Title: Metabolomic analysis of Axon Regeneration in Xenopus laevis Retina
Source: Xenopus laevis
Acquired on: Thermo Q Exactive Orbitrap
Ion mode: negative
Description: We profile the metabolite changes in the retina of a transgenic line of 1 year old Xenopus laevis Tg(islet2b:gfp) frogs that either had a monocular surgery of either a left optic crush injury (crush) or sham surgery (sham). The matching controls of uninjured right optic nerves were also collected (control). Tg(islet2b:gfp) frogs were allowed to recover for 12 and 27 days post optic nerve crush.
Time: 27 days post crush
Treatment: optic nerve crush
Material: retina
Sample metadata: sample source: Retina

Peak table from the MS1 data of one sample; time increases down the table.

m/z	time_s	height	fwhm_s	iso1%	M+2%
312.172	179	7.5e3	5	-	-
144.976	179	7.1e3	18	-	-
156.872	179	7.1e3	9	-	-
270.065	180	3.5e4	6	-	-
128.932	180	2.3e4	24	-	-
188.897	180	1.2e4	8	-	-
158.072	180	1.2e4	8	-	-
115.003	180	9.8e3	19	-	-
87.707	180	8.0e3	15	-	-
232.109	181	9.7e4	6	-	-
128.959	181	8.9e4	5	-	-
246.125	181	8.5e4	5	9	-
231.071	181	7.8e4	5	17	-
190.928	181	7.2e4	6	-	-
259.816	181	7.1e4	5	-	-
144.991	181	6.8e4	19	-	-
68.994	181	6.4e4	9	-	-
139.001	181	6.3e4	7	-	-
259.050	181	6.1e4	5	-	-
250.112	181	5.5e4	10	-	-
236.096	181	5.4e4	6	14	26
298.097	181	5.1e4	12	-	-
300.097	181	5.0e4	5	-	-
418.081	181	4.7e4	6	-	-
153.991	181	4.6e4	13	-	-
222.080	181	4.5e4	10	-	-
248.961	181	4.4e4	6	-	-
180.878	181	3.9e4	20	-	-
102.956	181	3.9e4	5	-	-
166.832	181	3.9e4	5	-	-
284.081	181	3.7e4	6	-	-
219.855	181	3.2e4	5	-	-
219.090	181	3.2e4	6	-	-
321.103	181	3.1e4	5	-	-
129.975	181	2.7e4	6	-	-
135.019	181	2.7e4	12	-	-
300.031	181	2.7e4	5	-	-
309.959	181	2.7e4	5	-	-
352.073	181	2.7e4	6	-	-
172.867	181	2.6e4	6	-	-
105.959	181	2.6e4	17	-	-
92.927	181	2.5e4	5	-	-
221.852	181	2.4e4	4	-	-
177.844	181	2.3e4	5	-	-
293.090	181	2.3e4	5	-	-
249.099	181	2.1e4	5	-	-
167.836	181	2.0e4	8	-	-
140.912	181	2.0e4	9	-	-
166.915	181	1.8e4	6	-	-
88.003	181	1.8e4	5	-	-
318.087	181	1.8e4	6	-	-
116.927	181	1.7e4	7	-	-
252.109	181	1.7e4	12	-	-
339.200	181	1.7e4	10	-	-
257.047	181	1.7e4	6	-	-
209.061	181	1.6e4	15	-	-
89.023	181	1.6e4	6	-	-
142.909	181	1.6e4	8	-	-
167.931	181	1.5e4	9	-	-
419.221	181	1.5e4	8	-	-
405.205	181	1.5e4	4	-	-
243.755	181	1.5e4	12	-	-
118.930	181	1.5e4	10	-	-
256.822	181	1.4e4	6	-	-
423.207	181	1.4e4	10	-	-
239.760	181	1.4e4	13	-	-
126.904	181	1.3e4	6	-	-
179.841	181	1.3e4	4	-	-
408.179	181	1.3e4	10	-	-
182.022	181	1.2e4	7	-	-
94.924	181	1.2e4	6	-	-
484.264	181	1.1e4	31	-	-
252.014	181	1.1e4	7	-	-
387.231	181	1.1e4	7	-	-
308.172	181	1.1e4	14	-	-
108.934	181	1.1e4	14	-	-
138.019	181	1.0e4	4	-	-
190.894	181	1.0e4	6	-	-
135.075	181	9.8e3	5	-	-
90.009	181	9.7e3	9	-	-
425.205	181	9.3e3	7	-	-
180.876	181	9.1e3	26	-	-
144.056	181	9.1e3	7	-	-
789.346	181	8.7e3	13	-	-
192.051	181	8.4e3	8	-	-
145.949	181	8.3e3	12	-	-
309.067	181	8.2e3	6	-	-
173.108	181	8.2e3	10	-	-
468.078	181	8.0e3	10	-	-
297.153	181	8.0e3	12	-	-
253.827	181	7.9e3	7	-	-
87.705	181	7.5e3	5	-	-
194.988	183	4.1e4	8	-	-
173.084	185	8.6e4	10	-	-
172.083	185	6.5e4	12	-	-
441.682	185	6.1e4	4	-	-
439.685	185	5.6e4	5	-	-
159.868	185	5.3e4	6	-	-
174.094	185	3.9e4	5	-	-
443.679	185	3.4e4	3	-	-
220.814	185	2.9e4	4	-	-
110.999	185	2.7e4	5	-	-
102.956	185	2.5e4	5	-	-
437.688	185	2.5e4	3	-	-
219.855	185	2.2e4	9	-	-
119.946	185	1.7e4	14	-	-
469.713	185	1.5e4	8	-	-
467.716	185	1.4e4	3	-	-
224.077	185	1.3e4	10	-	-
445.676	185	1.2e4	4	-	-
172.027	185	9.1e3	5	-	-
180.972	186	1.0e5	7	-	-
248.961	186	7.2e4	7	-	-
107.993	186	5.9e4	6	-	-
189.931	186	5.5e4	6	-	-
135.970	186	5.4e4	6	-	-
129.975	186	3.5e4	7	-	-
161.842	186	2.9e4	5	-	-
316.948	186	2.8e4	10	-	-
218.817	186	2.7e4	5	-	-
185.865	186	2.5e4	4	-	-
196.947	186	2.2e4	6	-	-
197.813	186	2.1e4	6	-	-
221.852	186	2.1e4	8	-	-
277.131	186	1.8e4	5	-	-
248.887	186	1.6e4	9	-	-
384.936	186	1.5e4	14	-	-
146.965	186	1.3e4	7	-	-
130.956	186	1.2e4	5	-	-
272.062	186	1.2e4	5	-	-
300.093	186	1.2e4	7	-	-
159.878	186	1.1e4	6	-	-
161.849	186	1.1e4	13	-	-
170.943	186	1.1e4	9	-	-
169.873	186	1.1e4	15	-	-
236.081	186	1.0e4	17	-	-
332.922	186	1.0e4	8	-	-
188.861	186	9.7e3	14	-	-
222.811	186	8.6e3	6	-	-
148.906	187	1.2e4	6	-	-
179.862	187	7.9e3	15	-	-
180.899	189	1.1e5	7	-	-
312.731	189	6.5e4	6	13	80
118.013	189	5.5e4	6	-	-
137.008	189	5.1e4	5	-	-
310.733	189	4.4e4	6	-	-
309.959	189	3.4e4	7	-	-
212.834	189	2.3e4	7	-	-
258.916	189	1.9e4	7	-	-
316.727	189	1.7e4	6	-	-
144.893	189	1.5e4	8	-	-
197.889	189	1.4e4	7	-	-
265.750	189	1.3e4	6	-	-
234.761	189	1.2e4	5	-	-
146.891	189	1.0e4	9	-	-
87.702	189	1.0e4	8	-	-
269.746	189	1.0e4	9	-	-
210.824	189	9.8e3	9	-	-
181.860	189	9.5e3	6	-	-
316.801	189	9.5e3	6	-	-
145.941	189	9.0e3	7	-	-
230.766	189	8.6e3	6	-	-
171.870	189	8.3e3	7	-	-
186.001	190	8.2e4	4	-	-
170.870	190	7.4e4	4	-	-
168.989	190	7.4e4	51	-	-
178.977	190	6.8e4	9	-	-
144.991	190	6.5e4	3	-	-
158.846	190	6.5e4	4	-	-
142.896	190	6.1e4	7	-	-
178.815	190	6.0e4	4	-	-
139.001	190	5.8e4	15	-	-
146.938	190	5.6e4	4	-	-
127.896	190	5.6e4	7	-	-
244.807	190	5.3e4	8	-	-
246.805	190	5.0e4	8	-	-
176.817	190	4.9e4	4	-	-
336.078	190	4.3e4	9	-	-
191.855	190	4.0e4	4	-	-
182.896	190	3.4e4	5	-	-
214.880	190	3.4e4	4	-	-
146.907	190	3.1e4	7	-	-
214.833	190	2.9e4	6	-	-
105.959	190	2.8e4	5	-	-
262.976	190	2.6e4	8	-	-
144.894	190	2.6e4	7	-	-
177.865	190	2.4e4	14	-	-
179.902	190	2.3e4	4	-	-
314.113	190	2.2e4	4	-	-
157.967	190	2.2e4	4	-	-
222.830	190	2.2e4	4	-	-
224.827	190	2.2e4	4	-	-
267.748	190	1.9e4	6	-	-
188.933	190	1.9e4	7	-	-
158.870	190	1.8e4	12	-	-
248.803	190	1.7e4	7	-	-
192.928	190	1.7e4	7	-	-
208.987	190	1.7e4	7	-	-
126.880	190	1.5e4	4	-	-
98.906	190	1.5e4	9	-	-
